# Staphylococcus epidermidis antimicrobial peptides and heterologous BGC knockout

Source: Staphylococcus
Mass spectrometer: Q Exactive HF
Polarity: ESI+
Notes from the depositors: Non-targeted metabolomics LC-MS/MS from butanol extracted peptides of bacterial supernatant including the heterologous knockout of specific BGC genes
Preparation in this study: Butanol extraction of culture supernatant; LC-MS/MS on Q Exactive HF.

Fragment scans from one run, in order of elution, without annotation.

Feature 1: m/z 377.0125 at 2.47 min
DOMINANT (over 50%): 164.0164, 377.0120
MAJOR (20 to 50%): 165.0243
MINOR (5 to 20%): 130.0655, 148.0212, 172.0208, 189.0480, 190.0318, 207.0344, 219.1755, 277.0641, 286.9810, 298.9818, 316.9905

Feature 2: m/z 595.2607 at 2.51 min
DOMINANT (over 50%): 359.1081
MAJOR (20 to 50%): 567.2645
MINOR (5 to 20%): 217.0581, 298.0908
TRACE (up to 5%): 359.1584, 387.1053

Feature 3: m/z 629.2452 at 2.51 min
DOMINANT (over 50%): 359.1081
MAJOR (20 to 50%): 393.0917, 601.2503
MINOR (5 to 20%): 298.0903, 302.0374, 375.0810

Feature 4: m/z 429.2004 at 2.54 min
DOMINANT (over 50%): 429.2042
MAJOR (20 to 50%): 91.0580, 167.0560, 234.0868
MINOR (5 to 20%): 73.0475, 168.8714, 188.0697, 299.1394, 301.1197, 342.9976, 343.1295, 359.0261, 361.1583, 406.0837

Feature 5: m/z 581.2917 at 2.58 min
DOMINANT (over 50%): 217.1264, 563.2809
MAJOR (20 to 50%): 217.1533, 303.3327, 357.1115, 433.1656, 545.2711
MINOR (5 to 20%): 66.0634, 89.0759, 321.1400, 339.1494, 490.2354, 535.2836

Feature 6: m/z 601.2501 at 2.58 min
DOMINANT (over 50%): 359.1079
MAJOR (20 to 50%): 217.0772
MINOR (5 to 20%): 217.1029, 270.2821, 298.0923, 303.3442, 315.6898, 358.1101, 385.8752, 528.5804, 540.8421, 601.2511

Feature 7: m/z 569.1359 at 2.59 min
DOMINANT (over 50%): 333.0893, 345.0280
MINOR (5 to 20%): 219.1906, 272.0735, 303.3167, 315.0788, 327.0211, 363.0367

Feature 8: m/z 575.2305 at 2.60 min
DOMINANT (over 50%): 333.0894
MINOR (5 to 20%): 217.1733, 272.0724, 315.0800, 334.0915, 557.1862
TRACE (up to 5%): 333.0427

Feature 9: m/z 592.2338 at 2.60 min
DOMINANT (over 50%): 333.0896
MAJOR (20 to 50%): 219.2384
MINOR (5 to 20%): 86.0969, 198.1674, 315.0789, 349.9999, 366.0865, 427.1044, 483.1699
TRACE (up to 5%): 67.9995, 96.8787

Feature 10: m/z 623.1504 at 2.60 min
DOMINANT (over 50%): 353.0134, 381.0084
MAJOR (20 to 50%): 307.0084, 359.1084, 362.9984, 595.1543
MINOR (5 to 20%): 70.0655, 219.1812, 219.2056, 298.0913, 335.0038, 337.0188
TRACE (up to 5%): 381.1345

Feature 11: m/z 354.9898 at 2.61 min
DOMINANT (over 50%): 312.9789, 326.9944, 330.9896
MAJOR (20 to 50%): 91.0579, 298.9996, 310.9989
MINOR (5 to 20%): 73.0474, 136.0614, 162.0909, 219.1911, 280.9890, 285.0106, 288.9781, 332.0928

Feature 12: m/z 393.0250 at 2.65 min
DOMINANT (over 50%): 178.0319, 179.0397, 393.0268
MAJOR (20 to 50%): 314.9927
MINOR (5 to 20%): 162.0374, 186.0373, 203.0636, 204.0485, 213.0468, 219.1964, 236.0110, 302.9928, 333.0031, 351.1010
